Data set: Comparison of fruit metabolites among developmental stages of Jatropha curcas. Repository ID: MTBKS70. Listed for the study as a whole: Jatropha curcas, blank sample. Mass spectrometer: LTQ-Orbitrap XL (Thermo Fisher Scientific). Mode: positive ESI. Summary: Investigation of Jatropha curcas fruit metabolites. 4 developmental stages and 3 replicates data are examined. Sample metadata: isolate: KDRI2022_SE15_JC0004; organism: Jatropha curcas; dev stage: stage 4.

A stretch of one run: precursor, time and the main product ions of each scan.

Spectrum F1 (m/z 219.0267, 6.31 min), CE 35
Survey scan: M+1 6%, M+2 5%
(109.108;58)
(130.052;242)
(133.161;65)
(135.160;139)
(137.068;159)
(142.869;191)
(145.091;127)
(156.159;559)
(157.969;139)
(159.000;188)
(160.105;57)
(163.094;147)
(172.002;582)
(173.083;191)
(174.080;327)
(175.116;218)
(176.804;999)
(177.851;144)
(182.105;150)
(183.043;105)
(184.008;180)
(190.114;277)
(191.182;139)
(192.071;144)
(198.934;208)
(200.074;576)
(201.076;872)
(202.146;306)

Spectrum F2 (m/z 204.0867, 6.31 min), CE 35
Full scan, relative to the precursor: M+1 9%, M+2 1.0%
(114.114;229)
(115.087;350)
(158.093;171)
(159.063;999)

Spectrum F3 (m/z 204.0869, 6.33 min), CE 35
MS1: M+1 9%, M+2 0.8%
(114.015;496)
(158.076;999)
(159.081;74)

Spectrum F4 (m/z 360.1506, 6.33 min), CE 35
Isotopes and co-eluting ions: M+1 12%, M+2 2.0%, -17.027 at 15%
(162.934;63)
(180.086;63)
(198.112;47)
(276.757;43)
(289.087;111)
(306.916;84)
(324.210;197)
(324.833;999)
(342.217;187)
(342.863;446)

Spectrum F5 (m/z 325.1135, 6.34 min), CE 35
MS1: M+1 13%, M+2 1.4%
(97.049;60)
(127.032;245)
(144.940;391)
(162.914;551)
(246.951;75)
(252.973;115)
(258.710;228)
(270.930;359)
(288.242;268)
(288.908;999)
(306.204;70)
(306.969;211)

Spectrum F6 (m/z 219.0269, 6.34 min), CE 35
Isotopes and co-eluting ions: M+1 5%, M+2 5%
(84.089;145)
(109.119;72)
(120.081;42)
(123.087;81)
(129.087;154)
(130.147;635)
(137.152;254)
(145.004;206)
(147.113;108)
(149.127;347)
(156.103;396)
(158.995;260)
(161.212;78)
(163.145;304)
(171.044;49)
(173.093;498)
(175.159;255)
(177.113;119)
(178.024;170)
(182.891;170)
(184.049;932)
(190.101;58)
(191.083;214)
(200.231;224)
(201.068;739)
(202.083;999)
(203.161;105)
(210.072;63)

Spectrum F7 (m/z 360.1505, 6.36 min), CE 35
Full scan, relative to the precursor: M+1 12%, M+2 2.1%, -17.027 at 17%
(163.096;41)
(180.045;63)
(198.196;54)
(289.034;137)
(306.922;116)
(324.141;245)
(324.846;999)
(342.085;189)
(342.803;600)

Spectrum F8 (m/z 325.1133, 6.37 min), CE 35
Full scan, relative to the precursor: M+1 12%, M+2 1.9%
(97.049;52)
(127.005;202)
(144.995;311)
(162.903;458)
(247.104;42)
(253.161;83)
(258.050;46)
(258.953;144)
(271.002;299)
(288.130;164)
(288.839;999)
(306.914;198)

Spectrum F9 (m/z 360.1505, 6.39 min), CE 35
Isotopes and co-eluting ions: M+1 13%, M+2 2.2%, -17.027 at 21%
(180.069;61)
(198.164;56)
(276.824;53)
(289.002;131)
(307.061;73)
(323.894;170)
(324.791;999)
(341.953;98)
(342.729;705)

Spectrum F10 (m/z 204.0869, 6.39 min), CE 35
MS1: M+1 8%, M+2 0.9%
(70.086;41)
(102.083;42)
(114.036;496)
(158.049;999)
(159.064;72)

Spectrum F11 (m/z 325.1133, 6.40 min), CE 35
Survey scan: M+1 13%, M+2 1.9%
(97.033;40)
(127.039;204)
(144.943;311)
(163.084;349)
(247.084;45)
(252.998;104)
(258.864;195)
(271.013;304)
(288.196;193)
(288.872;999)
(306.864;122)

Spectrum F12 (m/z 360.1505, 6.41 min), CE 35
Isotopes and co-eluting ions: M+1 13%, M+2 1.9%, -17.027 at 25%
(180.092;54)
(198.177;44)
(276.916;44)
(288.947;119)
(306.944;94)
(324.697;999)
(341.974;108)
(342.774;589)

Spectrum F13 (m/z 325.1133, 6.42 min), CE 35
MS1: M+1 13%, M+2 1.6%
(127.026;129)
(144.962;214)
(162.906;332)
(247.009;45)
(252.992;88)
(258.936;114)
(270.947;280)
(288.737;999)
(307.057;62)

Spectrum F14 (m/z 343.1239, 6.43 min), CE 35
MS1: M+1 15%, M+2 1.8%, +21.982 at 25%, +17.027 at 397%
(162.997;53)
(180.014;45)
(288.750;110)
(290.028;190)
(324.335;351)
(325.030;999)
(325.923;357)

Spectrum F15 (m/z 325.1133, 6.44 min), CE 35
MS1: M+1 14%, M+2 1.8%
(127.096;147)
(144.928;257)
(162.891;348)
(247.037;43)
(252.927;107)
(258.818;153)
(270.941;322)
(288.144;177)
(288.973;999)
(306.893;102)

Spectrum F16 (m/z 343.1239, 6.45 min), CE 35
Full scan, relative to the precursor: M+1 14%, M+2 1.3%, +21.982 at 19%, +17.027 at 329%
(127.050;47)
(145.007;47)
(162.840;74)
(180.032;148)
(258.788;53)
(270.956;81)
(288.707;363)
(289.879;66)
(324.815;999)
(326.007;156)

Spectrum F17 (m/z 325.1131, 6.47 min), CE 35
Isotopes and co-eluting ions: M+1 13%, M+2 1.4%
(127.114;182)
(145.030;293)
(162.966;368)
(246.988;48)
(253.050;109)
(259.122;96)
(271.050;401)
(288.166;273)
(288.917;999)
(306.908;101)

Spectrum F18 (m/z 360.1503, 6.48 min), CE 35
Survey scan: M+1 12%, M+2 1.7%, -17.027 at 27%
(180.003;69)
(198.043;56)
(276.778;44)
(289.097;136)
(307.036;93)
(323.400;51)
(324.210;213)
(324.861;999)
(342.020;123)
(342.865;756)

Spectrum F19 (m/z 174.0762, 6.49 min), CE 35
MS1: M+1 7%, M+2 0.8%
(114.038;999)
(115.044;59)
(128.071;252)

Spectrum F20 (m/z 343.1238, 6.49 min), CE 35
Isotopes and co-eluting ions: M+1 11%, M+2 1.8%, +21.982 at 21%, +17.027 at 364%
(127.147;42)
(163.031;41)
(288.753;69)
(290.142;109)
(324.385;169)
(325.009;999)
(325.933;333)

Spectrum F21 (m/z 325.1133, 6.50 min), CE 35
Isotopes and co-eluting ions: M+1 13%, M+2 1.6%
(127.139;161)
(145.039;257)
(163.036;403)
(246.925;51)
(252.971;108)
(258.887;180)
(271.123;313)
(288.021;192)
(288.835;999)
(306.905;97)

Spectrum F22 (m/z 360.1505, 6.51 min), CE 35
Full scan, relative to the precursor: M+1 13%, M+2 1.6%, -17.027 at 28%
(180.037;67)
(198.084;60)
(276.750;53)
(288.983;154)
(306.910;127)
(324.028;206)
(324.922;999)
(342.044;167)
(342.795;686)

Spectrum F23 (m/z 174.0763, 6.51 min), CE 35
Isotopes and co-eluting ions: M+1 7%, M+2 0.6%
(114.037;999)
(115.043;65)
(128.036;243)

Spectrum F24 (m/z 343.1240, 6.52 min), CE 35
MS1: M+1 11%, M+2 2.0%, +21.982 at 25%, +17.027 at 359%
(180.179;46)
(181.059;49)
(288.866;152)
(289.906;86)
(306.795;50)
(324.859;999)
(325.900;220)

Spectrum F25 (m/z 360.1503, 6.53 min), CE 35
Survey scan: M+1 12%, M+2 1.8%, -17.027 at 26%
(163.085;40)
(180.024;55)
(198.115;63)
(276.753;47)
(288.818;175)
(306.778;131)
(324.008;208)
(324.819;999)
(342.105;140)
(342.791;656)

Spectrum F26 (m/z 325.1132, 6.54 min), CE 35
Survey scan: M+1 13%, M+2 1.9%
(97.069;45)
(127.046;198)
(144.987;318)
(162.913;491)
(246.916;55)
(253.007;97)
(258.765;204)
(271.030;373)
(288.280;144)
(288.902;999)
(306.948;117)

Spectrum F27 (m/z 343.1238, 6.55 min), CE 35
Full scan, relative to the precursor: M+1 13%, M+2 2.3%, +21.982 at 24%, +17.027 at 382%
(240.216;67)
(280.335;41)
(289.056;104)
(297.193;46)
(298.213;75)
(306.986;53)
(324.220;207)
(324.973;999)
(326.018;216)

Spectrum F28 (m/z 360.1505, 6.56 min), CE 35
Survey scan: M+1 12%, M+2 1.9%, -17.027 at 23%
(180.074;62)
(198.155;58)
(258.916;40)
(276.798;54)
(288.997;160)
(306.950;113)
(324.098;230)
(324.764;999)
(341.658;82)
(342.751;750)

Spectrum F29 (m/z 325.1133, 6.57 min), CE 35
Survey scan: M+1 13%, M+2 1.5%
(97.037;56)
(127.080;239)
(144.945;334)
(162.872;511)
(247.109;47)
(253.032;63)
(258.195;61)
(258.946;145)
(270.964;297)
(288.764;999)
(307.077;120)

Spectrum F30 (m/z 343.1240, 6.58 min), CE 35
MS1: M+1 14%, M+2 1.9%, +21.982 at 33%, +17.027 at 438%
(145.028;47)
(226.934;53)
(275.058;46)
(288.884;96)
(289.971;52)
(297.172;102)
(298.753;49)
(301.959;48)
(307.060;62)
(310.850;47)
(324.080;100)
(324.891;999)
(325.923;213)

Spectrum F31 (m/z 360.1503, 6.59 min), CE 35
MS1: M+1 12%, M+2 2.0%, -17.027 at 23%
(127.055;43)
(162.957;43)
(180.072;62)
(198.215;62)
(259.019;48)
(276.752;71)
(289.044;120)
(306.901;134)
(324.160;349)
(324.979;999)
(342.041;165)
(342.798;737)

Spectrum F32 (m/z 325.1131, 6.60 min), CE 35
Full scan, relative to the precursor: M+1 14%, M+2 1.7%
(97.000;90)
(127.022;346)
(145.024;456)
(160.138;93)
(161.096;94)
(163.162;514)
(247.007;65)
(252.999;85)
(258.756;220)
(265.072;45)
(270.936;350)
(288.180;250)
(288.907;999)
(306.283;44)
(307.103;172)

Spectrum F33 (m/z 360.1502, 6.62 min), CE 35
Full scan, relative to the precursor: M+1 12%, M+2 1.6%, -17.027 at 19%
(162.983;41)
(180.090;61)
(198.073;61)
(276.872;45)
(288.840;165)
(307.014;96)
(324.096;255)
(324.842;999)
(341.977;140)
(342.793;772)

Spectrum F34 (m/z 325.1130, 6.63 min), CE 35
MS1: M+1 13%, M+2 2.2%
(97.046;81)
(127.025;326)
(144.912;540)
(160.128;89)
(161.201;103)
(162.892;798)
(246.895;94)
(253.118;77)
(258.774;189)
(270.931;372)
(279.034;51)
(288.092;153)
(288.836;999)
(306.295;76)
(307.084;168)

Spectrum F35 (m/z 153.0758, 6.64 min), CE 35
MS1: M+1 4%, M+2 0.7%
(87.085;52)
(99.082;106)
(107.133;42)
(112.098;41)
(117.018;826)
(125.071;98)
(134.951;999)

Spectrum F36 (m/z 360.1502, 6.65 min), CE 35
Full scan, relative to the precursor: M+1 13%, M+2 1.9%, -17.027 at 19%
(162.914;46)
(180.048;64)
(198.158;74)
(276.809;58)
(288.968;177)
(306.845;117)
(324.250;296)
(324.915;999)
(342.061;160)
(342.812;722)

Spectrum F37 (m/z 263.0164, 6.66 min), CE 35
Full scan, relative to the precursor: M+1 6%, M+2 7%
(87.959;53)
(115.842;89)
(134.092;140)
(147.094;69)
(149.188;57)
(165.121;70)
(170.934;220)
(173.082;60)
(182.188;168)
(191.155;155)
(198.981;448)
(201.165;64)
(202.116;57)
(203.175;195)
(208.839;49)
(215.161;80)
(216.781;825)
(219.089;95)
(220.827;999)
(221.988;157)
(227.070;280)
(228.079;101)
(232.272;84)
(234.814;93)
(243.265;121)
(244.226;281)
(245.046;865)
(246.074;187)

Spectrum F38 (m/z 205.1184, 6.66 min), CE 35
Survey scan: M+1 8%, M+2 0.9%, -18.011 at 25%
(158.039;65)
(187.120;999)

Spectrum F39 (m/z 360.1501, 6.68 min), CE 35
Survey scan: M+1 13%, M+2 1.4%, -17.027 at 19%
(180.042;66)
(198.020;58)
(288.874;119)
(306.887;107)
(323.234;42)
(324.018;88)
(324.876;999)
(342.659;789)

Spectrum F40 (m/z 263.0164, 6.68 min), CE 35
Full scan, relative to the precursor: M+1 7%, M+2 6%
(130.159;141)
(147.168;112)
(165.071;97)
(171.032;144)
(173.137;68)
(183.114;70)
(189.173;55)
(190.138;74)
(191.084;137)
(198.997;257)
(202.941;63)
(216.996;924)
(217.933;84)
(219.204;95)
(220.954;999)
(221.889;285)
(226.117;62)
(227.114;217)
(228.281;168)
(231.087;63)
(232.738;140)
(233.778;99)
(234.969;179)
(245.171;884)
(246.229;120)
(247.194;59)
(253.315;110)
(254.115;85)

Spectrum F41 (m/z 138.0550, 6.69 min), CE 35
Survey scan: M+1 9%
(92.114;49)
(93.113;42)
(94.087;148)
(95.103;113)
(101.075;450)
(111.098;42)
(116.153;51)
(119.060;999)
(120.127;121)

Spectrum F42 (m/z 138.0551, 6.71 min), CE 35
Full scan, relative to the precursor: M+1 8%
(81.023;71)
(92.056;228)
(100.985;655)
(102.018;51)
(109.068;97)
(114.881;53)
(116.155;62)
(118.948;999)
(119.960;184)

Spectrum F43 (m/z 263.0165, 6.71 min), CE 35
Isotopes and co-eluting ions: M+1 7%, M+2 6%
(84.099;53)
(129.090;48)
(148.080;67)
(171.051;138)
(182.006;41)
(185.129;41)
(191.157;67)
(199.035;204)
(203.152;50)
(208.822;63)
(216.805;751)
(218.176;42)
(220.786;509)
(221.871;124)
(226.865;224)
(227.972;201)
(234.254;72)
(235.028;93)
(243.212;68)
(244.125;78)
(245.043;999)
(246.052;93)

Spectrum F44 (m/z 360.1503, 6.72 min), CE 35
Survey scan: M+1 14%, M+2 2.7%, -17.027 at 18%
(127.145;41)
(145.065;41)
(163.103;45)
(180.049;79)
(198.106;84)
(259.008;41)
(288.976;177)
(306.963;110)
(324.264;472)
(324.909;999)
(342.113;231)
(342.819;747)

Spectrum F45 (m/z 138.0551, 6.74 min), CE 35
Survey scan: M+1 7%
(80.951;46)
(92.095;425)
(96.957;124)
(101.123;325)
(110.146;84)
(111.060;42)
(119.002;999)
(120.091;199)
(121.138;76)

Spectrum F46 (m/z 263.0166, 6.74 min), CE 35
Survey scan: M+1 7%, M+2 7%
(129.110;61)
(130.062;108)
(147.148;101)
(148.106;80)
(171.007;50)
(185.077;40)
(199.074;142)
(216.992;575)
(218.124;55)
(220.845;336)
(221.967;49)
(227.053;297)
(228.037;280)
(233.186;50)
(244.158;61)
(245.084;999)
(246.173;62)

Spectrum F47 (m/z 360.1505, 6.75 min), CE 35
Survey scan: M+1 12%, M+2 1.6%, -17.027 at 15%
(163.036;42)
(180.060;60)
(198.114;58)
(289.066;125)
(307.019;97)
(323.860;139)
(324.761;999)
(342.701;729)

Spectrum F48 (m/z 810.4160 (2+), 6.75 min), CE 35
(666.109;124)
(680.010;459)
(681.019;104)
(722.436;94)
(723.105;56)
(727.670;44)
(736.560;999)
(737.532;200)
(787.763;72)
(788.407;69)
(793.233;64)
(801.714;141)
(1065.491;80)
(1164.406;180)
(1165.511;110)
(1166.507;42)
(1221.381;75)
(1222.434;47)

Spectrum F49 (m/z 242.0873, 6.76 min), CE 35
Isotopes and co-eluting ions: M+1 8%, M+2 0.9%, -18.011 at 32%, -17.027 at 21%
(188.950;239)
(206.149;45)
(206.932;182)
(224.107;999)
(224.870;381)

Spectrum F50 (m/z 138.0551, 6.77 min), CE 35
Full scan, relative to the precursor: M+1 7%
(80.997;114)
(92.076;683)
(94.075;999)
(101.049;199)
(118.921;653)
(120.029;319)

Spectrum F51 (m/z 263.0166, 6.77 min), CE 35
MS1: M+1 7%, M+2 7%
(130.138;116)
(148.034;151)
(185.166;53)
(199.015;83)
(217.002;502)
(218.122;47)
(220.854;154)
(226.936;366)
(228.086;333)
(245.008;999)
(246.111;121)
